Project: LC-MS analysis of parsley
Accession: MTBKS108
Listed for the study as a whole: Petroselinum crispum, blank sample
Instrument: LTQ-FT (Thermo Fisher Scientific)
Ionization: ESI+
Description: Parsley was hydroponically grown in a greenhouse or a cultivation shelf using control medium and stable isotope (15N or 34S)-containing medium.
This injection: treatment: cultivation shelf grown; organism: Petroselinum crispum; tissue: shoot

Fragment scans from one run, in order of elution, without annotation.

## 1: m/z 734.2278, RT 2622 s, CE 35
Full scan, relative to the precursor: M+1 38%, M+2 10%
abundant [over 20%] at m/z 651.2031	690.3166	691.3597.
less abundant [5 to 20%] at m/z 652.2145	716.2802.
low abundance [up to 5%] at m/z 420.2885.

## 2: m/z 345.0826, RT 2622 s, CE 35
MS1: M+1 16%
abundant [over 20%] at m/z 241.0639.
less abundant [5 to 20%] at m/z 271.1740.

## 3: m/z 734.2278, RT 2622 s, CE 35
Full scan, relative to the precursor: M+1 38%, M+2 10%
abundant [over 20%] at m/z 652.2055	691.2430.
less abundant [5 to 20%] at m/z 651.4343	717.2665.
low abundance [up to 5%] at m/z 421.2505	692.3697.

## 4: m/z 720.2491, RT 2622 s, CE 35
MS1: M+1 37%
abundant [over 20%] at m/z 270.1545	271.1371	288.1602	420.2547	421.2919	571.3045	589.2711.
less abundant [5 to 20%] at m/z 272.1541	289.2752	301.1528	302.1871	384.2270	385.2112	402.2451	403.2445	422.3815	488.1517	570.4106	572.3760	588.5185	590.3297	703.3141.

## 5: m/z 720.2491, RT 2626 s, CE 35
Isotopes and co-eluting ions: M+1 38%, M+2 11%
abundant [over 20%] at m/z 270.1381	288.2473	301.1043	420.2920	570.2949	588.3875.
less abundant [5 to 20%] at m/z 252.1080	343.1839	384.2589	402.2871	409.1416	487.2244	702.3322.
low abundance [up to 5%] at m/z 246.3066	272.0977	286.2126	469.0925	505.2712	552.2320	612.3890	637.1995.

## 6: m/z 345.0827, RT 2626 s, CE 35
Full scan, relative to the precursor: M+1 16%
abundant [over 20%] at m/z 241.0768.
low abundance [up to 5%] at m/z 271.1560.

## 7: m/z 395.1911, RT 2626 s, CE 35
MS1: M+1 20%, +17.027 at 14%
abundant [over 20%] at m/z 377.1064.
less abundant [5 to 20%] at m/z 231.0594	249.0641	351.2274	359.0869	376.3899.
low abundance [up to 5%] at m/z 129.0316	146.9768	315.2407	340.7426	348.6852.

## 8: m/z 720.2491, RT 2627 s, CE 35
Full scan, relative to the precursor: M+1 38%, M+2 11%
abundant [over 20%] at m/z 270.1816	271.1372	288.1375	420.2670	421.2651	571.3480	589.3126.
less abundant [5 to 20%] at m/z 272.1538	289.2357	301.1524	302.2117	384.2250	385.2341	402.3123	403.2797	410.1851	488.1484	570.3438	572.3314	588.3449	590.2670	703.3130.

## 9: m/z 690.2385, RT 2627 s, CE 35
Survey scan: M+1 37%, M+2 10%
abundant [over 20%] at m/z 288.1993	420.2850	421.3264	558.2444	559.2397.
less abundant [5 to 20%] at m/z 270.1656	271.1175	289.2715	402.2115	540.2874.
low abundance [up to 5%] at m/z 272.1827	301.2108	384.3341	403.2463	457.2469	475.1643	600.2826	673.3950.

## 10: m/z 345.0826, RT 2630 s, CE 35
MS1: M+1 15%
abundant [over 20%] at m/z 241.0680.

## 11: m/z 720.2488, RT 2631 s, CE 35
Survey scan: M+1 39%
abundant [over 20%] at m/z 270.1699	288.1266	420.2717	570.3076	588.2769.
less abundant [5 to 20%] at m/z 252.2192	271.1554	301.1100	384.2577	402.1988	421.2208	487.2180	571.2524	589.4202.
low abundance [up to 5%] at m/z 246.1884	289.1231	302.1768	343.1491	385.3643	409.2221	505.1626	702.3099.

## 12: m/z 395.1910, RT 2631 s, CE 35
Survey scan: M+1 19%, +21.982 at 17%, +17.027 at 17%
abundant [over 20%] at m/z 377.0380.
less abundant [5 to 20%] at m/z 231.0410	233.1423	248.9825	351.1604	359.0767	376.3428.
low abundance [up to 5%] at m/z 147.0062	215.1022	309.2632	335.3254	350.1228	354.0652	364.8679	385.4733	386.3921.

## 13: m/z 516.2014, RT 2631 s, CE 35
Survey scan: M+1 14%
abundant [over 20%] at m/z 387.2808.
less abundant [5 to 20%] at m/z 370.1617	441.2072.
low abundance [up to 5%] at m/z 284.1495.

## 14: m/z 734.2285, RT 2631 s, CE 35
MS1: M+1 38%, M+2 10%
abundant [over 20%] at m/z 652.2477	691.2704.
less abundant [5 to 20%] at m/z 651.3423	692.3081	717.2974.
low abundance [up to 5%] at m/z 421.2822	653.2696.

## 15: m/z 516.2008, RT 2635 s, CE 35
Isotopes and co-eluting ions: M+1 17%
abundant [over 20%] at m/z 387.1636.
less abundant [5 to 20%] at m/z 370.2474	441.2900.
low abundance [up to 5%] at m/z 284.2162	498.2817.

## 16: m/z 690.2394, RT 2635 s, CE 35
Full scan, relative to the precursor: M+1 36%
abundant [over 20%] at m/z 270.1305	288.2405	420.2195	540.3349	558.3284.
less abundant [5 to 20%] at m/z 252.1986	271.1717	384.2463	402.2317	671.5584	672.4986.
low abundance [up to 5%] at m/z 246.1203	379.1307	439.0370	457.2137	475.2753	658.4234.

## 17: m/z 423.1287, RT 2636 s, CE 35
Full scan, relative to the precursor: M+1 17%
abundant [over 20%] at m/z 261.0722.
low abundance [up to 5%] at m/z 404.2833	405.2167.

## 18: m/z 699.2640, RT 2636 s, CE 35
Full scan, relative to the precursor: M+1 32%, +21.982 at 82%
abundant [over 20%] at m/z 451.2585	611.2940	613.3109	655.3032	681.3458.
less abundant [5 to 20%] at m/z 407.2600.
low abundance [up to 5%] at m/z 455.9570	536.3405	569.2586	573.0313	661.0973	680.2858.

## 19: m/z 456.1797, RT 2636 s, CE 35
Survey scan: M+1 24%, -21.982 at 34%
abundant [over 20%] at m/z 178.9859	308.0944	309.1782	327.0423	438.2817.
less abundant [5 to 20%] at m/z 437.4643.
low abundance [up to 5%] at m/z 149.0515	162.0431	293.1915	381.1802	411.2816.

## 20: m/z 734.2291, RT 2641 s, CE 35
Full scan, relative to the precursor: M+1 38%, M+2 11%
abundant [over 20%] at m/z 651.1961	690.2936.
less abundant [5 to 20%] at m/z 420.2546	716.3192.
low abundance [up to 5%] at m/z 271.1718	519.3439	558.3889	602.1894.

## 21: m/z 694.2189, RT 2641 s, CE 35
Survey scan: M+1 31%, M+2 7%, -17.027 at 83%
abundant [over 20%] at m/z 230.9928	247.1043	289.1523	339.1729	356.9716	443.0258	461.0845	479.1220	675.2921	676.4018.
less abundant [5 to 20%] at m/z 205.0376	213.0567	248.9976	272.9450	375.1297	393.0057	410.9785	424.9866	478.4093	643.3839	657.4393	661.2148.

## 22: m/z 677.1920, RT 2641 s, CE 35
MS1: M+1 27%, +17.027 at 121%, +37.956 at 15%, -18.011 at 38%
abundant [over 20%] at m/z 484.3942	486.0776	501.2633	508.7452	514.2132	613.9244	627.1160	632.4683	635.7546	644.4504	650.5749	658.4260	659.4085.
less abundant [5 to 20%] at m/z 286.2986	328.2022	393.2523	398.1807	446.6870	515.2661	595.6533	629.4477	631.7287.

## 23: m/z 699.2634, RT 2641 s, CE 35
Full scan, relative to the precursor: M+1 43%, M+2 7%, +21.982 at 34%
abundant [over 20%] at m/z 611.2872	613.3405	655.2951.
less abundant [5 to 20%] at m/z 407.2360	451.2519	681.3339.
low abundance [up to 5%] at m/z 569.2354	680.7156.

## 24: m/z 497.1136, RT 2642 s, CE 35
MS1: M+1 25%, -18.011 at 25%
abundant [over 20%] at m/z 453.3741	460.2720	461.2807	478.3007	479.3097.
low abundance [up to 5%] at m/z 334.2422	451.0246	452.5073.

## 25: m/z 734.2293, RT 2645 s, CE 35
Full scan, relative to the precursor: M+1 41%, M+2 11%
abundant [over 20%] at m/z 651.2047	690.2441.
less abundant [5 to 20%] at m/z 420.2517	716.2039.
low abundance [up to 5%] at m/z 271.1172	519.1444.

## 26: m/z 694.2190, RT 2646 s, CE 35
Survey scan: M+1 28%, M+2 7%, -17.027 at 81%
abundant [over 20%] at m/z 247.1047	289.1909	339.0961	392.9968	424.9766	443.1454	461.1011	478.9541	675.2740	676.3569.
less abundant [5 to 20%] at m/z 205.1439	213.0463	231.0400	271.1240	273.0776	321.0290	357.2137	375.0602	446.0643	643.2753	657.2220	661.3185.

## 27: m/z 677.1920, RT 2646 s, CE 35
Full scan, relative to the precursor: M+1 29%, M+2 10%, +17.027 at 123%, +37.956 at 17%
abundant [over 20%] at m/z 520.1748	562.8604	605.1625	616.7801	633.2990	641.2951	644.3616	650.4738	653.5439	658.4842	659.4636.
less abundant [5 to 20%] at m/z 285.2559	380.0972	408.4113	493.3489	501.0575	514.7695	540.5906	645.4415	647.3753	655.7478	667.2500.

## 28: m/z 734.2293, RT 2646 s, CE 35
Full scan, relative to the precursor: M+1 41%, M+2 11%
abundant [over 20%] at m/z 651.1923	690.3029	691.2735.
less abundant [5 to 20%] at m/z 420.2607	652.1884	716.2047.
low abundance [up to 5%] at m/z 519.2042	602.2055	717.2646.

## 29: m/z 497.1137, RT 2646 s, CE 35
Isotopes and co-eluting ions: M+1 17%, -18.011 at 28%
abundant [over 20%] at m/z 453.1877	460.2673	478.2189	479.2186.
less abundant [5 to 20%] at m/z 461.3372.
low abundance [up to 5%] at m/z 411.2214	452.4884.

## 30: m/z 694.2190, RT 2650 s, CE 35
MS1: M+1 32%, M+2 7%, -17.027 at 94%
abundant [over 20%] at m/z 247.0801	289.0807	339.1282	393.0190	425.0664	443.1669	461.1951	479.0259	675.2404.
less abundant [5 to 20%] at m/z 205.0881	231.0678	248.9694	271.1658	272.9926	321.0549	356.9666	375.0771	389.2282	446.1156	496.9156	643.3831	676.3986.
